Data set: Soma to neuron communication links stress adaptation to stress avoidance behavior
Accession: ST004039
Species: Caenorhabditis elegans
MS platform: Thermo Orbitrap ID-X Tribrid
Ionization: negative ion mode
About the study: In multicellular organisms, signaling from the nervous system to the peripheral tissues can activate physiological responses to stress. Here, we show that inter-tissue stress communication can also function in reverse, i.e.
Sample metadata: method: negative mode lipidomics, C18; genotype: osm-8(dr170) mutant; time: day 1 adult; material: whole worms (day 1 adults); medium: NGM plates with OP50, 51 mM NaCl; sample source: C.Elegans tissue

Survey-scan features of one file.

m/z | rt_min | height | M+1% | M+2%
772.5851 | 15.66 | 1.0e5 | 53 | -
337.2359 | 15.66 | 5.5e4 | - | -
305.0229 | 15.66 | 5.5e4 | - | -
299.0060 | 15.66 | 4.0e4 | - | -
297.0470 | 15.68 | 1.3e5 | - | -
625.5045 | 15.68 | 9.3e4 | - | -
317.9765 | 15.68 | 5.3e4 | - | -
510.2188 | 15.68 | 3.8e4 | - | -
800.5799 | 15.71 | 1.9e5 | 57 | -
775.5851 | 15.71 | 1.2e5 | - | -
716.5099 | 15.71 | 7.3e4 | - | -
802.5958 | 15.73 | 2.1e5 | 61 | -
892.5646 | 15.73 | 1.8e5 | - | -
838.3059 | 15.73 | 1.0e5 | - | -
481.2287 | 15.73 | 5.7e4 | - | -
624.5569 | 15.73 | 5.0e4 | - | -
776.5578 | 15.73 | 4.7e4 | - | -
485.4571 | 15.76 | 2.6e5 | - | -
718.5383 | 15.76 | 2.2e5 | 61 | -
932.6370 | 15.76 | 1.9e5 | 57 | -
791.5548 | 15.76 | 1.6e5 | - | -
1481.1116 | 15.76 | 1.1e5 | - | -
714.3004 | 15.76 | 8.0e4 | - | -
537.3464 | 15.76 | 7.3e4 | - | -
819.6594 | 15.76 | 7.1e4 | - | -
267.1600 | 15.76 | 5.0e4 | - | -
367.1758 | 15.76 | 4.5e4 | - | -
830.5905 | 15.78 | 9.4e4 | - | -
657.5422 | 15.81 | 2.2e5 | 43 | -
1444.1097 | 15.81 | 8.5e4 | - | -
630.5229 | 15.81 | 7.2e4 | - | -
807.5494 | 15.81 | 5.0e4 | - | -
589.2864 | 15.81 | 4.9e4 | - | -
309.2797 | 15.81 | 4.7e4 | - | -
416.2002 | 15.81 | 4.0e4 | - | -
796.5461 | 15.83 | 2.0e5 | 72 | -
717.5625 | 15.83 | 1.3e5 | - | -
432.9531 | 15.83 | 5.4e4 | - | -
397.2955 | 15.83 | 5.2e4 | - | -
491.2129 | 15.83 | 4.8e4 | - | -
543.2806 | 15.83 | 4.6e4 | - | -
409.2955 | 15.83 | 4.4e4 | - | -
446.2473 | 15.83 | 4.3e4 | - | -
411.2383 | 15.83 | 4.0e4 | - | -
834.6213 | 15.86 | 2.5e5 | 52 | -
702.5155 | 15.86 | 1.1e5 | - | -
507.3538 | 15.86 | 5.9e4 | - | -
302.1690 | 15.86 | 4.9e4 | - | -
425.2904 | 15.86 | 4.7e4 | - | -
397.2590 | 15.86 | 4.7e4 | - | -
257.2120 | 15.86 | 4.2e4 | - | -
782.5691 | 15.89 | 2.3e5 | - | -
834.5626 | 15.89 | 2.0e5 | - | -
515.2493 | 15.89 | 8.4e4 | - | -
427.2696 | 15.89 | 5.9e4 | - | -
367.2485 | 15.89 | 5.3e4 | - | -
543.3172 | 15.89 | 5.2e4 | - | -
573.3279 | 15.89 | 4.6e4 | - | -
314.0098 | 15.89 | 4.2e4 | - | -
689.5357 | 15.91 | 1.7e5 | - | -
443.1918 | 15.91 | 8.2e4 | - | -
353.1966 | 15.91 | 7.6e4 | - | -
330.1637 | 15.91 | 7.2e4 | - | -
388.2054 | 15.91 | 6.0e4 | - | -
463.3276 | 15.91 | 5.5e4 | - | -
455.3009 | 15.91 | 5.3e4 | - | -
353.3059 | 15.91 | 5.3e4 | - | -
425.2177 | 15.91 | 4.9e4 | - | -
587.3071 | 15.91 | 4.6e4 | - | -
409.4048 | 15.91 | 4.5e4 | - | -
577.2861 | 15.91 | 4.1e4 | - | -
345.1186 | 15.91 | 3.8e4 | - | -
513.3063 | 15.91 | 3.8e4 | - | -
849.6685 | 15.94 | 6.9e4 | 64 | -
455.2283 | 15.94 | 6.1e4 | - | -
559.2754 | 15.94 | 4.5e4 | - | -
834.6335 | 15.96 | 1.5e5 | - | -
689.5677 | 15.96 | 1.4e5 | - | -
662.5488 | 15.96 | 8.3e4 | - | -
807.6145 | 15.96 | 6.8e4 | - | -
281.1756 | 15.96 | 4.0e4 | - | -
934.6526 | 15.99 | 1.4e5 | 60 | -
995.6642 | 15.99 | 5.6e4 | - | -
794.5693 | 16.01 | 2.4e5 | 42 | -
764.5590 | 16.01 | 2.4e5 | 49 | -
711.6137 | 16.04 | 1.4e5 | - | -
478.2373 | 16.04 | 4.6e4 | - | -
317.9765 | 16.04 | 4.3e4 | - | -
893.6950 | 16.06 | 2.1e5 | 61 | -
680.5826 | 16.06 | 1.2e5 | - | -
563.2705 | 16.06 | 5.2e4 | - | -
459.2959 | 16.06 | 4.7e4 | - | -
565.2862 | 16.06 | 3.9e4 | - | -
906.6658 | 16.09 | 2.4e5 | 65 | -
798.5623 | 16.09 | 2.2e5 | - | -
353.1601 | 16.09 | 6.3e4 | - | -
340.2934 | 16.09 | 6.3e4 | - | -
473.2024 | 16.09 | 6.1e4 | - | -
529.3014 | 16.09 | 4.5e4 | - | -
479.2493 | 16.09 | 4.5e4 | - | -
539.2705 | 16.09 | 4.5e4 | - | -
1008.6561 | 16.09 | 4.1e4 | - | -
436.1820 | 16.09 | 4.0e4 | - | -
270.2518 | 16.09 | 3.9e4 | - | -
625.5227 | 16.11 | 2.0e5 | - | -
944.6118 | 16.11 | 1.8e5 | 74 | -
830.6275 | 16.11 | 1.1e5 | 45 | -
789.6240 | 16.11 | 6.8e4 | - | -
401.2905 | 16.11 | 4.5e4 | - | -
469.2288 | 16.11 | 4.3e4 | - | -
436.2265 | 16.11 | 4.1e4 | - | -
605.2812 | 16.11 | 3.6e4 | - | -
814.5955 | 16.14 | 1.1e5 | - | -
585.3281 | 16.14 | 6.8e4 | - | -
441.2126 | 16.14 | 6.4e4 | - | -
435.1868 | 16.14 | 4.9e4 | - | -
605.3175 | 16.14 | 4.6e4 | - | -
483.3321 | 16.14 | 4.0e4 | - | -
507.3538 | 16.14 | 4.0e4 | - | -
836.5773 | 16.16 | 1.5e5 | - | -
943.6703 | 16.16 | 1.5e5 | 50 | -
639.5201 | 16.16 | 1.1e5 | - | -
727.5519 | 16.16 | 7.8e4 | - | -
509.2601 | 16.16 | 7.3e4 | - | -
357.2643 | 16.16 | 4.8e4 | - | -
420.2315 | 16.16 | 3.8e4 | - | -
432.1948 | 16.16 | 3.7e4 | - | -
844.6071 | 16.19 | 8.4e4 | - | -
339.2537 | 16.19 | 6.8e4 | - | -
481.2287 | 16.19 | 5.4e4 | - | -
448.2267 | 16.19 | 4.3e4 | - | -
677.4909 | 16.21 | 1.2e5 | - | -
763.5509 | 16.21 | 1.2e5 | - | -
470.1874 | 16.21 | 4.7e4 | - | -
782.5692 | 16.24 | 1.8e5 | - | -
811.5934 | 16.24 | 1.5e5 | - | -
822.5625 | 16.24 | 9.3e4 | - | -
381.1915 | 16.24 | 3.6e4 | - | -
852.5721 | 16.27 | 2.1e5 | 60 | -
816.6552 | 16.29 | 1.0e5 | - | -
483.3687 | 16.29 | 5.3e4 | - | -
425.2175 | 16.29 | 4.0e4 | - | -
975.6979 | 16.32 | 1.1e5 | - | -
766.5745 | 16.32 | 1.0e5 | 59 | -
829.5591 | 16.32 | 9.3e4 | 64 | -
471.2960 | 16.32 | 5.9e4 | - | -
337.2358 | 16.32 | 5.3e4 | - | -
432.9533 | 16.32 | 5.2e4 | - | -
437.2023 | 16.32 | 4.5e4 | - | -
561.2548 | 16.32 | 4.1e4 | - | -
297.0978 | 16.32 | 4.0e4 | - | -
257.2120 | 16.32 | 3.9e4 | - | -
325.1655 | 16.34 | 1.4e5 | - | -
805.5702 | 16.34 | 1.3e5 | - | -
645.5577 | 16.34 | 1.3e5 | - | -
622.5194 | 16.34 | 9.4e4 | - | -
906.5804 | 16.34 | 9.3e4 | - | -
371.1343 | 16.34 | 5.0e4 | - | -
827.5524 | 16.34 | 4.6e4 | - | -
416.2002 | 16.34 | 4.5e4 | - | -
433.2802 | 16.34 | 4.0e4 | - | -
808.5849 | 16.37 | 1.6e5 | 48 | -
491.4078 | 16.37 | 1.4e5 | - | -
383.2071 | 16.37 | 6.8e4 | - | -
340.2934 | 16.37 | 5.9e4 | - | -
474.2860 | 16.37 | 5.4e4 | - | -
389.1447 | 16.37 | 5.2e4 | - | -
395.3163 | 16.37 | 5.0e4 | - | -
515.3222 | 16.37 | 4.7e4 | - | -
446.2473 | 16.37 | 4.5e4 | - | -
267.1600 | 16.37 | 4.4e4 | - | -
339.2172 | 16.37 | 4.1e4 | - | -
467.3736 | 16.37 | 3.9e4 | - | -
513.2701 | 16.37 | 3.8e4 | - | -
759.6005 | 16.39 | 1.8e5 | - | -
314.0098 | 16.39 | 5.9e4 | - | -
499.2547 | 16.39 | 5.1e4 | - | -
325.2747 | 16.39 | 4.9e4 | - | -
321.1917 | 16.39 | 4.8e4 | - | -
389.2541 | 16.39 | 3.9e4 | - | -
253.1807 | 16.39 | 3.8e4 | - | -
845.6740 | 16.42 | 1.1e5 | - | -
779.5542 | 16.42 | 1.0e5 | - | -
844.6063 | 16.42 | 8.2e4 | - | -
942.6403 | 16.42 | 8.1e4 | 54 | -
360.1741 | 16.42 | 7.7e4 | - | -
295.1186 | 16.42 | 6.6e4 | - | -
311.1134 | 16.42 | 4.8e4 | - | -
367.2486 | 16.42 | 4.8e4 | - | -
331.2124 | 16.42 | 4.6e4 | - | -
559.3484 | 16.42 | 3.9e4 | - | -
981.7111 | 16.44 | 9.6e4 | - | -
828.6558 | 16.49 | 1.4e5 | - | -
689.5353 | 16.49 | 7.8e4 | - | -
704.5568 | 16.52 | 2.5e5 | 36 | -
833.6737 | 16.52 | 2.4e5 | 55 | -
1473.1453 | 16.52 | 1.0e5 | - | -
345.1186 | 16.52 | 5.9e4 | - | -
447.1868 | 16.52 | 5.1e4 | - | -
483.3323 | 16.52 | 5.1e4 | - | -
